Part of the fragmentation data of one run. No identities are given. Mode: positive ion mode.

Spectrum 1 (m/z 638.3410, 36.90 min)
MZ           height
602.0449     1
582.2454     100
581.2424     15
526.1823     30
525.1785     10
470.1172     3
469.1211     2
452.3744     1
400.1845     1
394.0884     9
393.0854     9
338.0257     1
337.0241     4
311.2950     3
283.2648     2
237.1683     1
155.8202     1
133.0852     2
95.8681      1

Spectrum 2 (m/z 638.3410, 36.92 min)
MZ           height
628.8745     3
621.3768     3
620.1709     5
596.1831     2
594.4849     2
582.2838     100
581.2884     18
578.8990     2
577.5283     1
567.4830     1
526.3380     2
525.3042     1
510.2284     3
469.0125     2
395.1770     2
383.0673     1
336.3779     2
283.1742     1
173.1278     1

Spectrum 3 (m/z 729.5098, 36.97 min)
MZ           height
714.4110     19
688.3835     13
687.3892     27
668.2135     7
563.4537     8
512.2745     39
511.2674     100
412.1557     8
377.2095     7
364.3375     8
361.9099     7
339.2887     24
337.2721     16
311.2584     16
248.1452     8
219.1729     9
206.1653     8
195.0362     11
191.1428     9
189.1269     14
185.0761     10
184.0733     40
163.2035     6
155.0102     36
151.1487     8
103.8820     7

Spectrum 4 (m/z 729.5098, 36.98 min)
MZ           height
714.4415     19
713.4968     5
712.4948     9
711.6947     54
693.3815     5
688.5247     8
687.4919     69
686.4421     10
676.3488     6
673.3986     20
672.6511     15
670.7560     26
669.5599     11
644.3582     13
631.6758     12
630.5457     25
627.1202     8
619.2507     5
611.1518     8
609.4500     8
582.4884     6
538.2757     4
525.5475     7
523.2839     5
512.3046     26
511.3587     100
506.4801     5
442.2226     5
419.2666     8
389.4404     5
344.3374     6
339.2986     40
338.0767     5
337.2935     17
311.3005     41
206.2489     5

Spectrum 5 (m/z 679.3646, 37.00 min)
MZ           height
666.0224     2
480.1258     2
403.4198     2
248.2095     3
244.7926     2
186.0771     21
185.0767     34
184.0731     100
171.2120     3
133.0856     4

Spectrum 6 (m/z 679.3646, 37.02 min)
MZ           height
662.3176     10
660.6727     27
650.2889     85
646.7988     20
623.6118     84
591.4282     50
558.2461     55
557.4210     20
549.3585     32
547.2018     6
508.0396     24
506.3001     14
505.5727     30
503.1280     46
499.4084     42
492.5855     29
491.6579     28
479.3338     17
439.2914     16
429.2516     22
422.3287     25
416.6982     64
380.3922     20
311.3847     26
285.0323     22
186.0979     100
185.2278     43
184.0406     72

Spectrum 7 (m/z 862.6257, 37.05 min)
MZ           height
854.2123     7
847.3042     4
845.4492     20
844.6262     100
832.6014     13
828.3624     3
826.8478     4
806.8046     4
805.2507     12
803.8431     16
802.3641     5
781.8013     4
777.2996     5
775.6027     23
764.5791     6
743.1156     3
698.5844     10
685.5355     14
677.6361     5
676.5579     4
674.5804     4
663.4706     4
645.1541     4
624.1598     6
612.5900     4
607.2132     4
594.3848     4
567.5437     6
565.0615     3
538.3130     6
530.2739     3
520.5912     28
506.4286     7
476.2842     4
426.2394     4
424.9230     5

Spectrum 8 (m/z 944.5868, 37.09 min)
MZ           height
944.5864     8
863.4539     6
825.4935     21
824.4914     100
813.9949     7
709.0190     6
698.6725     6
588.1661     14
419.3333     6
408.1766     6
254.3001     7
227.9945     8
190.9952     6
173.9118     7
155.0986     6
110.8484     7
104.8780     5

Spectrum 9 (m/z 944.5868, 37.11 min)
MZ           height
936.3705     10
927.6600     9
926.5747     28
913.5280     3
909.6508     4
902.4233     5
896.5145     5
888.5919     8
887.6455     4
886.8617     5
884.9624     4
882.1526     4
877.7144     3
859.2307     10
846.4288     7
826.5415     4
825.5756     13
824.5830     100
814.8098     4
805.9836     4
802.7081     4
801.7417     3
797.5990     3
795.4801     4
756.7164     3
693.3085     3
684.6727     12
683.7751     5
657.3008     3
620.3052     3
589.4233     3
588.1873     20
558.2809     3
542.2479     12
423.9753     4
400.1052     5

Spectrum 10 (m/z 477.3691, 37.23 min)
MZ           height
477.3655     100
468.6557     9
460.4211     45
459.4617     36
445.7078     3
441.3613     7
435.2298     5
432.4126     4
421.0751     11
419.8698     4
419.1230     7
417.2331     10
415.4439     6
414.2725     2
413.4388     3
405.3720     5
401.2753     6
392.2747     4
367.3514     3
366.1146     3
365.2549     3
363.1416     2
356.1688     3
343.1841     2
341.1313     3
339.2306     3
319.3573     2
283.1075     4
279.9724     3
274.0174     3
267.0125     2
255.2635     3
251.1710     3
233.2894     3
170.1764     3
154.9558     3

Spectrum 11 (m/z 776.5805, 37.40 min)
MZ           height
759.5228     3
758.6384     48
717.6991     1
705.9697     2
635.8536     1
591.5950     2
512.3953     2
505.4134     1
494.3851     2
184.9195     3
183.9493     100

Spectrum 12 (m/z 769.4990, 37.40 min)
MZ           height
710.5201     2
615.7797     1
614.3722     1
513.3044     1
497.3069     3
459.2475     78
457.2327     28
441.2376     5
439.2232     2
433.2318     27
431.2165     100
413.2052     4
361.2716     12
359.2553     12
351.2573     2
340.0426     1
339.2889     99
337.2736     37
335.2538     2
333.2391     12
313.2733     44
311.2578     96
254.1492     1
237.2234     2
219.2100     2
195.0026     13
186.0776     1
185.0762     6
184.0730     35
176.9918     2
143.1510     1
135.1167     3
121.1007     2
120.9661     82
97.1013      2
95.0852      3

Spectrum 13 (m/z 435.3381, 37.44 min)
MZ           height
212.9462     3
210.9498     13
208.9523     4
150.0273     1
149.0226     2
100.9884     2
98.9842      100

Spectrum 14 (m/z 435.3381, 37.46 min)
MZ           height
418.2603     3
417.2489     8
399.4323     2
391.2580     2
379.0804     4
377.3911     1
375.1011     3
340.1507     3
325.8734     1
324.8777     28
323.9663     8
322.9063     100
321.9231     3
320.9257     30
309.1334     3
308.2652     3
307.2359     1
305.1576     2
295.2330     4
294.2667     6
293.2116     2
291.1945     6
290.2447     4
289.2488     3
277.1999     7
276.1048     6
275.2264     3
212.9019     2
210.9226     8
208.9431     3
142.1658     8
141.0849     9
128.1106     7
127.0625     9
86.1226      2
85.0883      5

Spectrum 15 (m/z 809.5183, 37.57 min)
MZ           height
795.3700     5
703.8157     4
626.5284     5
505.5608     5
431.4986     4
382.3416     5
365.7099     4
362.3085     4
355.2552     5
305.8578     5
256.8983     4
225.2353     4
185.0757     11
184.0728     100
146.9816     5
141.0715     4

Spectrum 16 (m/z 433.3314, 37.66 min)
MZ           height
415.4486     1
322.9688     17
322.0231     1
320.9703     22
319.2323     2
307.1888     48
293.1282     53
289.1163     81
287.3288     2
275.0757     100
273.9283     5
212.0886     1
210.9250     2
208.9473     4
167.0078     4
149.0811     5
141.1039     91
127.1264     70
85.0914      31

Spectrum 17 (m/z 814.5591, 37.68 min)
MZ           height
797.6871     42
796.6453     65
758.3324     38
756.6749     14
755.4764     100
754.2377     6
740.5288     31
738.4813     8
729.5045     15
727.5513     33
718.5024     6
716.4835     8
715.4897     18
691.7100     8
673.6136     17
648.3711     10
641.9809     8
632.5532     14
629.7319     26
619.2969     6
618.6575     9
607.5677     8
596.4679     9
538.1223     8
532.3731     7
514.2490     8
478.3943     7
476.5344     16
458.2055     6
456.2846     9
454.6788     6
378.1032     7
305.2411     7
295.9628     10
208.0940     9
184.0520     27

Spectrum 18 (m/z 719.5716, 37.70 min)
MZ           height
709.9684     19
702.2328     10
701.5187     16
690.2837     7
678.4912     7
676.3342     7
675.1274     18
661.2986     21
659.4203     22
657.4502     12
656.1389     19
637.5355     11
595.5332     14
587.7131     23
574.6131     7
553.4058     3
547.8519     16
540.1289     10
534.0920     10
513.4408     16
512.4675     8
486.0453     18
483.2955     3
478.2662     4
443.0761     8
437.2241     23
428.2992     8
367.6980     8
353.1069     11
348.9891     4
342.0902     5
326.1642     6
323.1652     6
314.0394     7
217.0625     5
183.9648     100

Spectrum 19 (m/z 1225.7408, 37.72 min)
MZ           height
1208.0354    27
1181.6903    100
1177.7826    37
1176.2999    11
1166.2156    45
1140.7166    30
1138.7877    29
1085.6775    36
1067.7073    26
1026.2781    39
1022.6180    43
999.6273     50
962.2495     32
922.9441     44
922.1401     39
885.5587     59
854.5964     41
850.8770     26
821.3900     21
813.5773     12
773.0417     9
758.6633     24
675.8605     38
659.1211     15
641.2666     10
600.1914     28
574.1744     35
519.0662     17
470.2213     51
402.0474     13

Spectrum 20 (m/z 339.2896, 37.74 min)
MZ           height
339.2938     100
322.3210     21
321.2704     14
311.2227     1
304.3294     12
293.2761     1
283.1273     2
280.1610     1
279.0792     4
269.1587     1
267.2682     15
265.3069     38
261.1401     4
247.2094     25
235.1310     6
226.1844     1
207.2163     4
191.2191     3
185.2158     2
181.2085     2
169.0845     1
167.2164     1
165.0850     6
163.2103     5
151.1276     6
149.1456     6
143.1006     1
139.1464     2
137.1112     4
135.1280     6
131.1650     2
123.1218     5
121.1001     12
111.1370     2
107.1025     2
93.0907      2

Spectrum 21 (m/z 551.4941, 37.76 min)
MZ           height
542.5355     17
534.5437     38
533.4152     100
521.4261     8
518.1724     7
515.4607     17
510.1939     11
507.1449     15
495.3303     26
493.3015     16
492.1136     6
491.2684     22
489.9319     8
477.5126     19
476.6649     10
475.4255     10
463.1759     7
452.3244     7
449.0031     7
410.4747     26
369.1441     9
294.2639     7
293.2106     11
277.2040     6
265.2516     7
241.2200     16
240.2572     32
239.2010     67
238.1675     73
237.2439     36
221.1316     10
211.2390     10
150.1573     8
138.1662     10
136.0377     11
123.0965     8

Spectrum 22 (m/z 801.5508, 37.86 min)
MZ           height
783.5847     97
765.8616     8
758.6328     6
745.5997     24
744.4243     11
743.7427     19
742.6566     37
741.6058     51
738.5868     7
714.5624     7
703.4484     14
689.5536     6
687.3267     5
666.6655     10
661.7754     14
642.9393     9
621.3702     17
616.5955     11
595.6106     26
582.4771     5
581.3386     39
580.4494     13
559.6695     9
546.4503     5
541.3466     6
539.3600     8
504.4185     7
483.4008     19
467.4059     6
465.4371     26
464.4066     28
441.4837     5
429.3784     13
219.1660     16
185.0804     6
184.0694     100

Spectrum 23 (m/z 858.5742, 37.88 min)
MZ           height
841.5692     37
840.4989     75
820.4005     29
812.7673     42
800.7493     25
799.5894     40
798.8551     84
794.4844     34
784.5325     68
773.2692     32
771.0508     25
760.5210     34
713.4713     33
683.5579     24
673.6466     28
659.5585     21
658.4503     20
616.5021     24
599.1455     25
598.5413     49
577.1138     31
575.7024     24
569.4679     26
560.3977     24
534.8199     19
520.4840     23
505.2660     28
504.4557     38
503.1856     68
502.3530     22
501.1988     45
478.6833     24
438.2063     42
321.9590     29
283.0623     47
183.9820     100

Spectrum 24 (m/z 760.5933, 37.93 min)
MZ           height
742.6001     20
619.5853     100
601.5463     9
522.3538     5
496.3759     2
184.0117     19

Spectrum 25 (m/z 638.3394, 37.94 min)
MZ           height
634.3162     1
582.2455     100
581.2421     13
526.1823     34
525.1803     12
500.3101     1
475.7508     1
470.1226     4
469.1066     1
419.1827     1
394.0901     7
393.0852     9
362.3899     1
338.0269     3
337.0231     6
312.2927     1
311.2929     3
308.2146     1
301.9825     1
283.2626     2
208.8834     1
184.0730     3
133.0862     1
102.0414     1

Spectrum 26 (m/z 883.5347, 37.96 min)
MZ           height
798.5549     16
739.4872     31
711.7849     9
641.5123     21
636.3198     12
623.5020     70
615.4951     80
484.3969     10
385.2744     14
367.2623     70
313.2734     72
311.2366     53
293.2275     20
284.0231     16
283.0189     54
252.9209     8
250.8589     8
184.0732     100
149.9851     7
146.0835     8
130.1722     9

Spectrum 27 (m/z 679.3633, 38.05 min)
MZ           height
620.9540     2
516.7167     3
357.1413     3
200.1199     3
186.0770     15
185.0765     30
184.0730     100
141.1487     3
133.0859     4
108.0605     2
95.9506      2

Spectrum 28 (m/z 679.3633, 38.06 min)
MZ           height
635.6441     52
619.4208     43
579.2845     46
455.4405     81
451.2399     35
446.1287     100
423.3765     41
301.2646     79
147.1734     35

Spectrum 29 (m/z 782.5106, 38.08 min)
MZ           height
723.4899     1
641.5113     5
599.4997     3
564.3434     2
346.1759     35
303.1703     23
260.1645     47
219.1742     100
203.1426     1
184.0731     12
164.0081     1
146.9819     2

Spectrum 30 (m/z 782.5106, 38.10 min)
MZ           height
764.9169     2
739.6626     9
723.5684     23
722.5236     2
641.5413     17
635.4330     1
599.6012     4
565.0676     2
564.3369     100
346.1616     35
303.1419     8
260.0767     33
244.2189     2
219.0758     8
203.2242     1

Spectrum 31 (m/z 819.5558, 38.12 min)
MZ           height
819.5593     54
803.4543     1
802.8290     1
801.5344     12
760.6755     1
721.5858     1
699.8071     1
689.5619     1
634.4240     7
633.4463     2
632.3633     1
578.3233     4
577.2893     5
576.1433     1
507.3919     1
482.2872     1
481.2505     100
465.3148     1
464.2379     3
463.2719     8
462.3284     2
461.1679     3
459.2206     50
383.2804     10
361.3838     2
339.1720     3

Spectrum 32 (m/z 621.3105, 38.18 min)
MZ           height
621.3062     100
603.2523     1
566.2358     1
565.2523     55
557.4015     1
509.1804     19
453.1940     3
433.2400     15
415.3046     2
377.0927     2
351.2318     1
339.4172     1
335.1772     11
320.9399     1
295.1089     3
279.0956     3
271.2148     4
245.0296     1
243.2347     1
241.1777     4
239.0466     1
215.1377     2
158.9686     1

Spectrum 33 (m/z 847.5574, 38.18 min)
MZ           height
727.7458     3
664.4945     4
650.9122     3
552.3442     12
549.4881     5
546.6976     3
510.9808     4
463.8395     3
439.2021     3
358.1136     3
334.1757     5
322.8713     3
313.2744     6
298.9864     8
252.1873     3
239.0082     3
219.1739     100
205.1585     21
186.9451     3
184.0725     12
163.1091     4
158.0119     3
145.8728     3
142.1542     3
97.0648      8

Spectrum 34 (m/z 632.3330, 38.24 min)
MZ           height
624.1245     10
614.5443     23
613.6247     10
590.3399     17
589.3170     8
587.1961     6
576.4038     100
562.2277     21
558.7067     5
520.2388     15
492.5789     4
442.6576     4
379.0659     4
343.1862     8
342.1921     5
302.3563     5
237.2013     8
208.0288     1
191.1092     4
163.1160     39
161.1162     4
147.0096     10

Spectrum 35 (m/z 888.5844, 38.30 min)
MZ           height
871.6708     14
870.7013     84
866.0082     40
861.4301     12
857.4313     44
845.3711     17
834.2697     12
832.3823     57
829.8521     29
815.5583     23
814.5612     17
803.8031     15
802.7523     19
801.5680     100
789.3821     11
765.2067     13
760.6246     14
717.0321     46
716.4045     10
704.6799     9
684.1580     10
627.5189     19
624.6829     11
603.5364     23
602.5365     26
601.4375     18
576.1834     21
534.2211     11
523.5840     12
519.0507     12
479.5718     13
456.4357     54
455.2777     51
413.1837     25
402.1774     12
283.9645     17

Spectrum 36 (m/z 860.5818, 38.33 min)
MZ           height
860.5862     100
843.6460     15
842.5880     25
824.4827     6
810.7449     6
804.1083     8
802.6396     16
801.7421     14
800.9312     7
790.2841     11
773.6980     20
762.9064     6
706.6843     11
704.7687     5
698.5712     19
678.0101     13
676.4375     9
675.6603     25
642.3242     7
635.0510     5
603.5023     5
600.5803     66
599.6274     18
578.6402     5
536.6308     5
522.2849     11
521.5979     8
509.4628     5
505.1273     17
504.2392     15
503.3736     15
482.4662     5
284.9815     10
284.0962     6
283.1318     5
184.1980     7

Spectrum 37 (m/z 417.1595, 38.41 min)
MZ           height
399.2823     10
398.2324     6
386.7871     3
374.2667     2
373.3835     5
371.4128     2
361.9631     3
361.1606     100
359.2881     1
347.2892     2
343.0499     3
335.7481     3
328.0334     3
327.0579     2
317.2753     3
305.1162     29
295.1235     2
283.2503     5
279.0634     66
263.2234     3
249.1538     4
241.1161     4
229.0352     23
226.8941     2
225.1232     3
223.0425     19
215.0776     24
210.9783     6
199.2111     2
193.0373     2
189.1180     3
187.0222     7
175.1098     2
165.0777     6
159.0446     2
147.0255     1

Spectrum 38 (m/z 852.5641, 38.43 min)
MZ           height
796.4498     48
795.4426     16
792.4907     60
780.4290     11
764.4168     18
752.4237     34
740.3787     10
738.3692     40
710.3738     32
634.3466     66
602.3207     15
578.2867     24
574.3232     56
546.2605     18
534.2489     10
478.7534     6
466.3272     6
434.2569     10
416.1791     100
410.7196     5
404.0920     5
399.1946     6
384.1514     60
370.1743     18
360.1161     30
356.1573     30
328.0897     25
313.9261     6
286.9892     10
285.0851     14
241.1551     14
219.1739     99
216.0998     11
184.0729     94
180.1142     11
152.0066     23

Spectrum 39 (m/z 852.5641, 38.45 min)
MZ           height
843.9115     3
834.6865     13
810.5587     3
797.5747     3
796.6466     67
795.6339     22
794.7664     5
793.5905     23
792.5189     78
780.4386     4
766.5730     6
765.7162     7
764.4496     27
751.6521     3
739.5372     9
738.5284     7
732.6843     3
674.5793     2
667.6730     5
662.5115     2
635.5585     3
634.4500     100
602.3920     27
588.3625     11
587.4858     4
578.4858     6
577.2061     3
574.4431     6
546.2878     9
435.3047     2
416.2204     14
384.1510     9
370.3069     2
356.3027     2
328.0527     3
287.0417     21

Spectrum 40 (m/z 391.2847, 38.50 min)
MZ           height
374.2328     51
373.3226     46
371.7751     32
365.4315     17
332.9352     10
279.1900     87
277.2025     86
260.8262     22
255.2776     24
251.1797     14
166.9538     31
149.0677     100
71.0664      10

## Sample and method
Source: Homo sapiens
MS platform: LTQ Orbitrap Velos
Sample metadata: method: lipidomics LC-MS/MS, positive mode, C18 column, LTQ Orbitrap Velos; material: cultured lung cells, lipid extract; extract: MPLEx chloroform/methanol, organic phase (lipids); strain: Calu-3; time: 12 h; treatment: mock infection
Dataset: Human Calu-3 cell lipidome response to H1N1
